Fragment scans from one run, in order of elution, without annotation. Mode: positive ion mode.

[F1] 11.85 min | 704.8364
peak 467.312 / 100
peak 409.268 / 93
peak 679.464 / 92
peak 496.331 / 89
peak 438.289 / 88
peak 447.293 / 79
peak 621.421 / 79
peak 365.136 / 71
peak 505.337 / 70
peak 563.379 / 67
peak 389.252 / 65
peak 380.249 / 60
peak 525.353 / 59
peak 175.133 / 57
peak 117.091 / 54
peak 467.814 / 47
peak 409.771 / 44
peak 313.201 / 44
peak 496.834 / 41
peak 186.124 / 40
peak 438.793 / 40
peak 233.175 / 34
peak 554.372 / 34
peak 351.227 / 34
peak 371.242 / 33
peak 525.856 / 32
peak 157.105 / 31
peak 157.121 / 30

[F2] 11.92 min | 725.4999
peak 725.499 / 100
peak 467.307 / 10
peak 706.492 / 10
peak 117.091 / 9
peak 447.290 / 9
peak 261.133 / 9
peak 679.468 / 9
peak 466.303 / 8
peak 409.259 / 7
peak 438.291 / 7
peak 677.438 / 7
peak 706.164 / 6
peak 505.338 / 5
peak 458.308 / 5
peak 387.237 / 5
peak 621.414 / 5
peak 155.077 / 5
peak 389.252 / 5
peak 706.816 / 5
peak 563.377 / 5
peak 485.773 / 4

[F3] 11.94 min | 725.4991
peak 725.501 / 100
peak 706.480 / 12
peak 467.304 / 9
peak 437.275 / 9
peak 351.230 / 8
peak 203.092 / 7
peak 445.283 / 7
peak 447.282 / 6
peak 554.370 / 6
peak 175.132 / 6
peak 371.245 / 6
peak 117.092 / 6
peak 389.255 / 6
peak 496.337 / 5
peak 505.336 / 5
peak 503.326 / 5
peak 524.339 / 5
peak 380.246 / 5
peak 619.411 / 5
peak 680.457 / 5
peak 390.252 / 4
peak 466.304 / 4
peak 331.206 / 4
peak 553.370 / 4
peak 487.328 / 4
peak 679.448 / 4
peak 101.096 / 4
peak 387.233 / 4

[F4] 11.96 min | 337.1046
peak 337.105 / 100
peak 335.181 / 15

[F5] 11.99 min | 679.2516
peak 365.137 / 100
peak 337.104 / 54
peak 366.141 / 24
peak 338.108 / 15
peak 367.139 / 2
peak 243.097 / 2

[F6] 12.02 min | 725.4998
peak 725.499 / 100
peak 438.286 / 10
peak 467.314 / 8
peak 389.247 / 6
peak 496.327 / 6
peak 380.247 / 6
peak 679.467 / 5
peak 554.370 / 5
peak 117.090 / 5
peak 563.380 / 5
peak 525.355 / 4
peak 447.296 / 4
peak 186.124 / 4
peak 621.418 / 4
peak 505.336 / 4
peak 409.765 / 3
peak 351.226 / 3
peak 496.840 / 3
peak 467.810 / 3
peak 233.173 / 3
peak 612.423 / 3
peak 622.427 / 3
peak 313.200 / 3
peak 409.265 / 3
peak 99.082 / 2
peak 524.334 / 2
peak 525.863 / 2
peak 291.216 / 2

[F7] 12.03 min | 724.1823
peak 467.311 / 100
peak 409.267 / 90
peak 447.293 / 90
peak 554.375 / 86
peak 438.794 / 84
peak 496.327 / 80
peak 496.833 / 78
peak 563.376 / 76
peak 679.463 / 71
peak 175.133 / 68
peak 117.091 / 68
peak 621.422 / 65
peak 186.121 / 63
peak 380.247 / 62
peak 438.287 / 58
peak 505.337 / 55
peak 525.357 / 53
peak 115.076 / 52
peak 389.248 / 49
peak 467.813 / 48
peak 157.123 / 43
peak 670.466 / 43
peak 233.174 / 37
peak 409.769 / 33
peak 87.046 / 32
peak 677.447 / 32
peak 350.221 / 30
peak 157.105 / 30

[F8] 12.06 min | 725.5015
peak 725.501 / 100
peak 409.266 / 7
peak 447.294 / 6
peak 467.309 / 6
peak 438.293 / 5
peak 496.331 / 5
peak 505.336 / 5
peak 175.133 / 5
peak 389.250 / 4
peak 679.462 / 4
peak 525.352 / 3
peak 438.787 / 3
peak 380.247 / 3
peak 117.091 / 3
peak 525.853 / 3
peak 554.371 / 3
peak 496.832 / 3
peak 408.266 / 3
peak 621.421 / 3
peak 186.125 / 2
peak 680.469 / 2
peak 563.370 / 2
peak 467.811 / 2
peak 115.077 / 2
peak 409.771 / 2
peak 313.200 / 2
peak 495.321 / 2
peak 445.276 / 2

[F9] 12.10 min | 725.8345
peak 725.834 / 100
peak 438.289 / 5
peak 409.268 / 5
peak 467.307 / 5
peak 447.292 / 4
peak 505.338 / 4
peak 621.421 / 3
peak 467.814 / 3
peak 679.456 / 3
peak 380.247 / 3
peak 117.091 / 3
peak 389.251 / 3
peak 496.331 / 3
peak 186.122 / 3
peak 175.133 / 2
peak 554.376 / 2
peak 563.374 / 2
peak 313.200 / 2
peak 525.353 / 2
peak 409.771 / 2
peak 554.871 / 2
peak 99.082 / 2
peak 496.832 / 2
peak 497.334 / 2
peak 429.283 / 2
peak 157.104 / 1
peak 380.753 / 1
peak 351.220 / 1

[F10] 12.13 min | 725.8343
peak 725.835 / 100
peak 447.293 / 4
peak 467.309 / 4
peak 409.268 / 4
peak 525.354 / 4
peak 438.289 / 4
peak 496.332 / 3
peak 621.419 / 3
peak 175.134 / 3
peak 679.464 / 2
peak 467.816 / 2
peak 563.378 / 2
peak 351.224 / 2
peak 380.249 / 2
peak 117.091 / 2
peak 496.835 / 2
peak 313.200 / 2
peak 409.770 / 2
peak 554.370 / 2
peak 389.249 / 2
peak 186.125 / 2
peak 438.790 / 2
peak 448.295 / 1
peak 505.334 / 1
peak 506.342 / 1
peak 612.419 / 1
peak 233.174 / 1
peak 583.390 / 1

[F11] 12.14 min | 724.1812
peak 467.310 / 100
peak 438.287 / 88
peak 409.267 / 86
peak 447.292 / 83
peak 496.333 / 73
peak 554.374 / 64
peak 679.462 / 64
peak 525.350 / 63
peak 467.815 / 59
peak 117.091 / 56
peak 621.419 / 55
peak 389.250 / 55
peak 505.336 / 52
peak 380.247 / 50
peak 563.374 / 48
peak 438.787 / 46
peak 496.837 / 34
peak 175.131 / 32
peak 380.741 / 31
peak 273.185 / 31
peak 313.197 / 29
peak 371.237 / 29
peak 351.227 / 28
peak 186.124 / 26
peak 157.119 / 26
peak 622.426 / 25
peak 680.474 / 25
peak 379.242 / 23

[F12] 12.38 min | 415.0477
peak 149.059 / 100
peak 283.026 / 30
peak 105.033 / 29
peak 238.999 / 15
peak 150.985 / 11
peak 212.982 / 10
peak 195.010 / 9
peak 150.063 / 7
peak 284.027 / 4
peak 240.005 / 4
peak 168.994 / 4
peak 230.993 / 4
peak 194.974 / 4
peak 265.017 / 3
peak 415.042 / 3
peak 220.988 / 3
peak 106.036 / 3
peak 176.997 / 2
peak 226.897 / 2
peak 237.000 / 2
peak 257.012 / 2
peak 343.027 / 2
peak 148.990 / 2
peak 200.984 / 2
peak 213.988 / 2
peak 215.019 / 1
peak 220.911 / 1

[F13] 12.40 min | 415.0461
peak 149.059 / 100
peak 105.034 / 35
peak 283.025 / 24
peak 238.999 / 22
peak 150.984 / 14
peak 212.984 / 13
peak 195.011 / 9
peak 265.015 / 7
peak 150.063 / 6
peak 176.997 / 5
peak 230.996 / 5
peak 168.995 / 5
peak 284.028 / 5
peak 106.037 / 4
peak 220.989 / 4
peak 194.975 / 3
peak 257.012 / 2
peak 415.049 / 2
peak 151.987 / 2
peak 148.988 / 2
peak 240.003 / 2
peak 266.913 / 2
peak 343.026 / 2

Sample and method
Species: Homo sapiens
Instrument: maXis
Preparation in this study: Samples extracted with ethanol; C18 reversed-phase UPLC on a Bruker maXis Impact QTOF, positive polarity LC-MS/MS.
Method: C18 RP-UPLC maXis Impact positive mode
Material: oral cavity swab
Clinical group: healthy late preterm infant
